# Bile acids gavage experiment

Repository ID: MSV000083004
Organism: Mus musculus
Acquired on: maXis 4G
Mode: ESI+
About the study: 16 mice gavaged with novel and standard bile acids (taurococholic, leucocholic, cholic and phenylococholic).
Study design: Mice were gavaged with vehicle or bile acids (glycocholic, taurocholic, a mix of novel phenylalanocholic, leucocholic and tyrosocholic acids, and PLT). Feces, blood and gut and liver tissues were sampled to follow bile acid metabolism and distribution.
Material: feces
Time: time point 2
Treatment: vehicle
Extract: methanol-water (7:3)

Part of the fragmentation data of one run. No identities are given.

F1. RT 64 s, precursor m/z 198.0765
|mz|abundance|
|---|---|
|94.076|8|
|104.947|5|
|110.975|5|
|120.966|6|
|122.948|8|
|125.992|6|
|138.953|22|
|152.953|8|
|156.960|11|
|158.970|7|
|162.977|5|
|168.990|6|
|174.974|100|
|175.125|5|
|176.980|31|
|188.974|14|
|191.993|5|
|192.982|14|
|194.990|11|

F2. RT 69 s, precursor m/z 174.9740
|mz|abundance|
|---|---|
|88.959|6|
|97.000|10|
|98.993|5|
|120.945|19|
|122.953|14|
|138.955|17|
|139.946|7|
|146.069|6|
|174.975|100|

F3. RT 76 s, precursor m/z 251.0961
|mz|abundance|
|---|---|
|84.052|8|
|91.061|5|
|93.052|6|
|98.983|6|
|103.052|5|
|112.071|6|
|119.080|5|
|134.943|7|
|141.990|5|
|143.064|6|
|146.016|6|
|146.055|5|
|153.104|16|
|158.933|5|
|162.951|6|
|174.989|5|
|176.120|6|
|180.925|6|
|184.895|9|
|188.974|14|
|194.988|5|
|198.926|23|
|200.924|6|
|208.935|5|
|213.096|6|
|216.934|12|
|225.067|8|
|230.894|6|
|234.950|100|

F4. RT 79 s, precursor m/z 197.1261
|mz|abundance|
|---|---|
|84.963|10|
|104.066|5|
|105.070|7|
|109.041|6|
|116.936|6|
|116.979|8|
|120.957|6|
|128.057|6|
|134.945|11|
|136.948|6|
|138.953|12|
|146.035|6|
|152.952|9|
|156.961|15|
|167.023|5|
|170.943|5|
|172.090|6|
|174.972|100|
|175.981|6|
|176.985|7|
|188.974|9|
|189.984|7|
|192.980|15|
|193.986|7|
|195.096|7|

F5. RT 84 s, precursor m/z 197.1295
|mz|abundance|
|---|---|
|103.060|6|
|111.048|5|
|112.023|5|
|120.083|6|
|120.958|9|
|121.028|6|
|138.951|5|
|150.984|5|
|156.964|27|
|170.962|6|
|174.976|100|
|175.978|14|
|176.979|14|
|188.973|25|
|192.982|32|
|194.994|11|
|195.112|5|

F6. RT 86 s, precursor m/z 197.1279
|mz|abundance|
|---|---|
|84.969|11|
|96.047|6|
|103.058|7|
|104.065|5|
|107.054|5|
|109.078|5|
|110.065|7|
|120.086|5|
|122.065|6|
|137.071|7|
|138.953|20|
|139.954|4|
|140.965|5|
|141.007|4|
|149.989|5|
|154.087|5|
|156.935|4|
|156.963|22|
|158.992|5|
|163.974|5|
|170.964|9|
|174.974|100|
|175.973|4|
|176.985|4|
|188.973|10|
|192.969|5|
|194.993|23|

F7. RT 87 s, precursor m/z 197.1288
|mz|abundance|
|---|---|
|84.086|7|
|91.060|5|
|96.051|9|
|98.101|4|
|112.044|6|
|120.082|8|
|121.092|6|
|123.045|5|
|125.004|11|
|134.934|7|
|138.953|23|
|146.998|6|
|147.077|5|
|151.038|4|
|156.966|11|
|170.059|6|
|170.962|9|
|174.975|100|
|175.973|5|
|176.983|9|
|188.974|9|
|192.988|15|
|194.990|12|

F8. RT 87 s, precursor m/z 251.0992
|mz|abundance|
|---|---|
|93.063|5|
|107.055|6|
|118.060|6|
|136.081|6|
|149.096|5|
|153.105|6|
|156.977|5|
|158.924|5|
|159.097|6|
|162.090|6|
|167.001|6|
|171.022|9|
|182.921|5|
|183.020|6|
|187.098|6|
|188.977|6|
|198.934|30|
|204.949|7|
|216.944|14|
|234.952|100|
|235.957|7|

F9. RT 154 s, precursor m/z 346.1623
|mz|abundance|
|---|---|
|84.087|11|
|101.065|10|
|108.054|6|
|110.074|6|
|121.098|7|
|130.082|8|
|135.049|6|
|155.081|7|
|156.079|10|
|157.067|7|
|157.140|6|
|164.075|9|
|166.067|15|
|168.083|19|
|175.120|6|
|180.094|6|
|183.067|7|
|183.133|8|
|184.076|29|
|185.082|20|
|186.089|32|
|187.094|8|
|188.105|6|
|191.081|16|
|198.088|12|
|203.088|6|
|207.106|6|
|217.040|8|
|246.104|7|
|284.126|59|
|285.044|6|
|285.132|100|
|286.138|27|
|300.133|6|
|301.110|6|
|346.167|31|

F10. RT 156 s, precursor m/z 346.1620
|mz|abundance|
|---|---|
|91.059|6|
|101.065|6|
|105.073|5|
|115.088|5|
|120.082|5|
|125.075|5|
|130.093|6|
|132.047|5|
|132.082|7|
|133.030|5|
|134.066|6|
|136.082|7|
|141.069|5|
|150.057|6|
|156.082|5|
|159.081|7|
|167.077|7|
|168.086|6|
|169.081|6|
|173.087|5|
|180.088|5|
|184.076|31|
|185.085|31|
|186.092|31|
|195.083|4|
|208.096|5|
|216.102|4|
|225.893|5|
|246.112|11|
|257.107|4|
|268.135|11|
|271.093|4|
|284.127|55|
|285.135|100|
|286.140|21|
|346.164|26|

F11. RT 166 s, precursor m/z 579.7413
|mz|abundance|
|---|---|
|110.075|13|
|136.070|5|
|153.064|9|
|166.059|14|
|175.121|7|
|207.121|31|
|215.111|9|
|232.140|100|
|233.142|14|
|235.118|56|
|247.107|23|
|251.115|12|
|275.102|23|
|276.110|8|
|336.170|7|
|347.164|11|
|364.186|13|
|365.207|9|
|376.143|5|
|376.187|6|
|385.183|28|
|385.691|11|
|434.197|33|
|435.207|7|
|441.178|6|
|465.238|6|
|495.212|7|
|497.204|5|
|535.247|74|
|536.244|14|
|537.175|5|
|537.247|8|
|537.294|5|
|545.236|6|
|577.235|7|
|579.744|48|

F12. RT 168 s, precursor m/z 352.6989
|mz|abundance|
|---|---|
|84.088|7|
|110.074|8|
|113.070|6|
|114.096|19|
|115.094|12|
|116.073|14|
|136.077|12|
|137.080|7|
|142.099|7|
|151.084|6|
|153.107|9|
|156.078|11|
|158.087|11|
|159.114|100|
|160.118|6|
|161.127|8|
|162.059|29|
|175.121|24|
|187.107|9|
|201.088|6|
|208.055|11|
|213.086|20|
|215.106|6|
|215.139|16|
|231.100|12|
|241.127|10|
|243.137|7|
|248.156|7|
|258.150|9|
|259.143|16|
|269.129|6|
|276.165|32|
|282.036|7|
|308.163|6|
|316.136|7|
|327.161|6|
